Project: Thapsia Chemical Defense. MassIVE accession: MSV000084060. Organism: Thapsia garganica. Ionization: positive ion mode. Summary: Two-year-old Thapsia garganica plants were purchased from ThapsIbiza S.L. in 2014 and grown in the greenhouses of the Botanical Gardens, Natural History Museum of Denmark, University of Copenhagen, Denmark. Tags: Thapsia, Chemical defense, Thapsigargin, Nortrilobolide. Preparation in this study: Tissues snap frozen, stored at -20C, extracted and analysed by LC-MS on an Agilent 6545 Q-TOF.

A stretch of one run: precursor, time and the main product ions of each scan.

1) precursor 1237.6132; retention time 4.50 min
687.3354 26, 627.3145 3, 574.2712 4, 573.2676 100, 527.2615 3, 473.2141 13, 291.1228 14, 237.1458 41, 83.0489 12

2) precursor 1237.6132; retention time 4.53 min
1237.6085 20, 687.3363 25, 573.2667 100

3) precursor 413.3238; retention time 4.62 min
413.3272 100, 355.0573 24, 344.9844 6, 339.1883 20, 309.2895 3, 217.1020 5, 187.1771 2, 187.1388 5, 187.0773 73, 176.1340 3, 176.1044 19, 146.1250 7, 146.0979 6, 146.0604 76, 127.0344 9, 127.0043 75, 126.9812 50, 55.0531 49, 40.9609 53

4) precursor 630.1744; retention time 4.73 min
595.1338 9, 448.1023 4, 447.0984 34, 445.1180 14, 429.0881 47, 373.0784 18, 372.1024 6, 371.1008 100, 356.0711 6, 355.0689 88, 299.0622 15, 297.0826 41, 281.0513 34, 225.0422 14, 224.0653 5, 223.0629 58

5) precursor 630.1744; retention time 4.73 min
430.0887 3, 429.0883 34, 371.1005 31, 356.0706 6, 355.0696 100, 297.0813 14, 281.0511 49, 225.0420 8, 223.0628 40, 73.0471 4

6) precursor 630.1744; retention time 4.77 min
429.0858 5, 356.0717 9, 355.0705 50, 341.0181 18, 324.9863 3, 281.0515 100, 266.9984 49, 265.0226 4, 223.0629 31, 207.0673 5, 207.0316 32, 147.0646 9, 139.1123 3, 73.0463 76

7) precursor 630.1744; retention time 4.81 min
630.1658 5, 596.1318 3, 595.1343 19, 448.1008 4, 447.0992 4, 445.1197 18, 429.0894 24, 415.2547 4, 374.0784 3, 373.0795 16, 372.1043 8, 371.2022 5, 371.0999 98, 356.0683 11, 355.0696 100, 300.0212 3, 299.0609 9, 297.1173 5, 297.0815 36, 282.0538 3, 281.0506 22, 225.0416 30, 223.0628 19, 151.0961 4, 149.0432 4

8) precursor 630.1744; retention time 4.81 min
429.0881 33, 372.1029 3, 371.1002 22, 356.0683 5, 355.1410 3, 355.0684 100, 341.0177 9, 297.0827 14, 281.0499 21, 266.9985 6, 225.0419 11, 223.0633 18, 147.0663 5

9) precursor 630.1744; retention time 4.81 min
355.0693 86, 342.0168 9, 341.0180 41, 339.0362 14, 282.0483 3, 281.0510 80, 268.9744 7, 266.9977 95, 223.0622 35, 215.9412 3, 209.0100 4, 207.8206 4, 207.0320 57, 149.1310 5, 149.0434 14, 147.0639 18, 123.0807 4, 100.1110 5, 73.0462 100, 59.0603 4

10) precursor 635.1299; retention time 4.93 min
635.1285 100, 506.4624 1, 506.3955 15, 501.5207 1, 391.9166 1, 357.1107 1, 357.0658 9, 350.3421 1, 284.0754 1, 284.0422 4, 145.0993 3, 136.9298 4, 127.1180 2, 127.0961 5, 127.0746 21, 45.0329 5

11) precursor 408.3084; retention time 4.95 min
406.2930 12, 391.3428 9, 367.1541 6, 362.3039 15, 348.0961 6, 267.1761 4, 266.1725 19, 250.1775 66, 249.1685 7, 248.1642 5, 221.1743 100, 206.1146 7, 195.1242 24, 192.1364 6, 187.2254 31, 186.2206 75, 164.1040 9, 151.0967 4, 150.0881 15, 133.0844 5, 94.0228 6, 89.0588 5, 81.0178 39, 45.0319 6

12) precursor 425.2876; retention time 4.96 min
165.0917 12, 121.0998 18, 121.0635 13, 113.0313 5, 112.9986 100, 83.0832 17, 58.0352 25, 57.0696 23, 44.0574 29, 43.0524 41

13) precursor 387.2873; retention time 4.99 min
387.2856 35, 243.1720 100, 168.1446 3, 133.1010 3, 107.0455 5, 85.0654 7, 81.0698 3

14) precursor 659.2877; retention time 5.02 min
659.2930 100, 656.2279 9, 641.5058 11, 637.0281 66, 597.0200 10, 591.4771 9, 573.1252 21, 568.4029 15, 567.2182 3, 567.1832 12, 559.0634 3, 559.0078 12, 558.9693 29, 544.4063 9, 506.0890 4, 502.1940 11, 399.1400 6, 101.1097 3, 101.0696 59, 46.0628 38

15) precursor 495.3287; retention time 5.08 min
427.2983 83, 279.8179 12, 272.1193 22, 271.7104 8, 271.3212 62, 242.2131 5, 242.1597 18, 242.1274 100, 223.2035 16, 217.1883 6, 217.1177 11, 191.8344 12, 71.0470 30, 60.0447 91, 43.0533 56

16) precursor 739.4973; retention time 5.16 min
739.4976 100, 439.2665 34, 429.1528 3, 384.2423 3, 383.2401 62, 379.2458 5, 367.1484 2, 325.1691 2, 323.2216 6, 283.2232 3, 269.2095 3, 205.1943 3, 164.0665 3, 163.1476 3, 149.1321 2, 95.0836 3, 83.0838 2, 81.0675 2

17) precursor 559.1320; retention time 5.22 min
559.1319 100, 514.3873 1, 459.2260 1, 458.2263 1, 457.2213 1, 293.1279 2, 292.1256 1, 291.1237 1, 291.0833 1, 257.8362 1, 83.0490 1

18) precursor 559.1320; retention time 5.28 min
559.1318 100, 327.2215 5, 323.2242 7, 286.0454 9, 285.0483 6, 283.0507 7, 271.9956 5, 269.9988 18, 268.9950 8, 268.0172 4, 267.0005 6, 227.0560 5, 226.0585 3, 225.0594 7, 211.0272 5, 210.0310 8, 209.0313 20, 208.0320 4, 167.0791 5, 149.0607 8, 131.0004 12, 113.0279 5, 112.0281 4, 81.0689 4, 75.0430 21, 74.0448 4, 73.0457 35, 43.0527 5

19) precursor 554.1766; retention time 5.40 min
429.0888 3, 371.1025 28, 356.0714 7, 355.0702 100, 341.0160 6, 297.0830 3, 281.0506 20, 267.0006 9, 224.0655 4, 223.0633 38, 127.1120 4, 73.0469 9

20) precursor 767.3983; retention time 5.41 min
767.3942 29, 651.4659 4, 444.1699 8, 443.1683 100, 381.1676 46, 365.2296 14, 325.2376 7, 321.1469 11, 191.0855 3

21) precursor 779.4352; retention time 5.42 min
779.4379 27, 735.3969 4, 444.1708 10, 443.1680 100, 399.1793 6, 387.1670 8, 386.1654 9, 385.1644 5, 381.1686 27, 377.2685 9, 366.1422 3, 321.1462 6, 73.0462 3, 59.0479 3, 43.0193 5

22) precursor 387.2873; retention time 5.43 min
309.6808 28, 142.1578 100, 95.0825 8, 47.0413 50

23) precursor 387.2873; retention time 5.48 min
387.2899 100, 385.0721 1, 341.1815 5, 313.2709 2, 312.7222 2, 286.1492 5, 265.1948 1, 265.1380 13, 230.1226 2, 181.0961 1, 181.0443 12, 126.0090 2, 125.9863 9

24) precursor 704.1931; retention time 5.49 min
704.1932 8, 669.1566 15, 575.5023 6, 521.1235 7, 470.2331 3, 465.1113 3, 448.1042 4, 447.0990 33, 445.1198 22, 429.0880 38, 389.1129 9, 373.0831 5, 371.2011 3, 371.1012 100, 356.0715 5, 355.0694 34, 300.0634 6, 299.0616 20, 297.0822 16, 281.0511 16, 223.0635 18, 167.0548 3

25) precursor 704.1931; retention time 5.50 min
429.0886 8, 355.0714 47, 341.0179 53, 282.0519 5, 281.0518 100, 267.9991 6, 266.9995 40, 265.0213 5, 224.0659 4, 223.0632 33, 209.0137 3, 207.0329 26, 149.0444 7, 81.0689 3, 73.0470 49

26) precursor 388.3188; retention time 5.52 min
374.3196 5, 46.1076 4, 46.0908 12, 46.0650 100, 42.4296 32

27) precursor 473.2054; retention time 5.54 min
439.1602 4, 381.1760 4, 308.1598 7, 307.2364 3, 307.1578 100, 297.0839 8, 281.0518 6, 233.1382 8, 193.0159 7, 149.0439 5

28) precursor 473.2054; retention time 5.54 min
455.1921 4, 439.1648 5, 384.0971 6, 383.0956 4, 381.1779 4, 339.2908 11, 309.0793 12, 307.2241 3, 307.1577 100, 281.0515 27, 267.0365 11, 266.9974 5, 253.0207 15, 252.9860 8, 235.0631 9, 233.1400 13, 223.0650 14, 207.0312 17, 194.0155 5, 193.0161 90, 179.0016 32, 177.0771 10, 149.0452 4, 135.1158 6, 134.9828 12, 133.0661 4, 121.0135 10, 73.0471 5

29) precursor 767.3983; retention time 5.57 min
767.3979 33, 724.4127 10, 723.4072 100, 399.1779 15

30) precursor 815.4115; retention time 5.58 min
815.4122 55, 771.4247 5, 715.3690 5, 479.1433 38, 472.2509 10, 471.3228 3, 471.2490 100, 435.1544 22, 426.2828 3, 323.1634 23, 134.9822 5, 110.1024 3

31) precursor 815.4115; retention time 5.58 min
659.3549 6, 535.2825 8, 521.3136 11, 471.2484 44, 453.2373 4, 435.1545 9, 373.1093 3, 359.2561 15, 338.2734 4, 337.2715 7, 324.1643 7, 323.1620 83, 322.0056 4, 317.2061 4, 253.1396 4, 243.0784 7, 200.9765 6, 189.0908 7, 185.0395 6, 149.1309 4, 134.9814 100, 121.1008 3, 109.0259 7, 97.1013 4, 95.0850 5, 95.0476 5, 85.0665 7, 67.0535 6

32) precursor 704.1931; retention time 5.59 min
704.1893 10, 669.1571 13, 575.5074 10, 447.0991 24, 446.1164 4, 445.1198 19, 431.0693 9, 429.0898 22, 373.0825 19, 372.1029 9, 371.1012 100, 356.0741 8, 355.0694 56, 345.1668 3, 342.3602 3, 299.0617 3, 298.0794 6, 297.0836 21, 281.0522 12, 223.0627 19

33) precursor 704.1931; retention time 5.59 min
575.5044 10, 479.2152 4, 445.1215 4, 430.0884 5, 429.0881 55, 416.0375 3, 372.0978 7, 371.1021 44, 356.0712 7, 355.1427 4, 355.0705 100, 341.0206 4, 299.1660 4, 297.0845 19, 282.0518 6, 281.0515 27, 266.9981 8, 223.0639 36

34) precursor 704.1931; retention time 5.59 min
682.4623 4, 415.0382 6, 356.0719 18, 355.0690 100, 354.9057 4, 342.0239 8, 341.0179 52, 339.0404 7, 326.8794 4, 297.0785 4, 285.1480 4, 282.0532 8, 281.0515 83, 271.1302 3, 267.9973 4, 266.9993 76, 250.9687 5, 225.1242 5, 224.0624 5, 223.0632 67, 209.0275 4, 207.0328 41, 191.0000 6, 161.1323 4, 149.0451 6, 147.0655 15, 73.0470 84, 45.0153 6

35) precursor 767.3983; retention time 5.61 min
723.4075 21, 663.3850 11, 400.1815 4, 399.1781 100, 355.1897 3, 339.1570 20, 325.2366 7, 295.1683 5

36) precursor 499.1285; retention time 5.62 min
499.1284 35, 488.9550 5, 453.3560 12, 348.0531 6, 285.0833 5, 285.0519 33, 239.1526 6, 239.1273 5, 239.0783 100, 166.2069 9, 140.0786 32, 87.0422 51, 83.0865 14, 73.0475 30, 62.9955 5, 62.9795 34

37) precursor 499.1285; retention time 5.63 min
409.2133 7, 346.0086 94, 342.3009 20, 238.9978 9, 237.0790 46, 210.0280 85, 187.2254 100, 184.1688 7, 149.0667 26, 92.8576 8, 46.0579 4, 46.0351 74

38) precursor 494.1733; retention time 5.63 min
445.1200 5, 429.0883 48, 355.0710 17, 342.0175 7, 341.0182 100, 281.0518 11, 237.0797 53, 223.0629 19, 207.0322 4, 163.0602 7, 147.0657 10, 73.0468 15

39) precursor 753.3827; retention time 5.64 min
753.3829 40, 710.3966 6, 709.3925 100, 385.1625 15

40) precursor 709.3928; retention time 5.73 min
709.3929 100, 705.1533 1, 691.4221 1, 665.3911 1, 646.4695 1, 641.4091 1, 598.4890 1, 597.5229 1, 597.4860 2, 575.5031 2, 432.0712 1, 386.0695 1, 385.4675 1, 385.1620 9, 365.2271 4, 323.1661 1, 314.1483 1, 197.0786 1, 134.9774 3, 123.1129 1, 88.0745 2, 86.0036 1

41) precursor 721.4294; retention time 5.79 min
721.4283 95, 677.4294 8, 386.1665 8, 385.1621 100, 378.7173 3, 377.2669 32, 337.2705 4, 323.1621 44, 255.0994 3, 163.1463 5, 41.0381 5

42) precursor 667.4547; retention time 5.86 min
667.4537 100, 633.3069 6, 621.4108 8, 599.4284 25, 569.3763 6, 556.3990 8, 470.4433 4, 400.9825 7, 400.7647 5, 389.2294 35, 387.2865 8, 387.2158 4, 373.2327 11, 341.1199 4, 335.2537 6, 333.2034 78, 332.0468 5, 331.1891 13, 281.0508 9, 203.1790 5, 198.0453 10, 195.0982 6, 186.2226 19, 147.1131 6, 135.1137 5, 119.0852 16, 69.0680 4, 59.0479 12

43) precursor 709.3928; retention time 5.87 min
666.4067 6, 665.4037 89, 385.1620 9, 342.1742 4, 341.2427 4, 341.1728 100, 325.2370 28, 297.1833 33, 269.2104 7, 223.2054 3, 134.9817 3, 95.0857 4

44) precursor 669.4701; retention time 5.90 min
669.4720 83, 625.4047 4, 391.2452 6, 389.2273 8, 337.2716 8, 335.2176 4, 334.2076 4, 333.2939 3, 333.2041 100, 323.1901 5, 95.0850 5, 83.0838 5, 57.0701 4

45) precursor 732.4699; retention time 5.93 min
732.4633 5, 343.2488 4, 341.0183 4, 325.2372 26, 324.9842 5, 298.2742 5, 271.1689 10, 269.2109 7, 266.9987 3, 262.2501 3, 219.2119 5, 178.1583 4, 148.0626 5, 147.0630 5, 60.0438 4, 46.0645 100

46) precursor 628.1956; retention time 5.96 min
355.0699 24, 341.0180 23, 282.0525 4, 281.0516 45, 266.9992 78, 223.0635 21, 207.0322 32, 149.0445 5, 147.0650 9, 73.0887 4, 73.0467 100

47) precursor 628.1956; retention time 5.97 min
445.1202 12, 429.0889 20, 372.1031 5, 371.1017 70, 356.0714 6, 355.0704 100, 341.0186 12, 297.0827 13, 281.0513 14, 266.9989 8, 223.0640 28, 73.0466 7

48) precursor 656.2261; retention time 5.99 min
656.2276 100, 445.1201 5, 371.1016 12, 223.0634 4, 46.0645 84

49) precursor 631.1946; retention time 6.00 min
448.1185 16, 447.1198 8, 432.0883 25, 431.0902 11, 430.0905 11, 374.1017 86, 373.1005 80, 372.1023 48, 371.1013 25, 358.0690 100, 357.0683 85, 356.0710 97, 355.0695 49, 344.0174 10, 343.0181 12, 342.0211 8, 341.0173 8, 300.0842 8, 299.0808 9, 284.0496 9, 283.0487 8, 282.0510 14, 281.0504 10, 226.0635 10, 225.0624 32, 224.0653 31, 223.0635 40, 73.0464 12

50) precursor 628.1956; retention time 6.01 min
355.0699 26, 341.0184 21, 282.0521 3, 281.0516 46, 267.9993 3, 267.0000 68, 223.0636 22, 207.0324 33, 149.0445 6, 147.0653 10, 73.0468 100

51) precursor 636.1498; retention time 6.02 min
636.1508 100, 634.1249 2, 485.6570 3, 448.2992 2, 360.2200 2, 351.1775 4, 250.9282 2, 235.7714 1, 235.7411 6, 128.1058 10, 93.0696 9, 73.0333 1
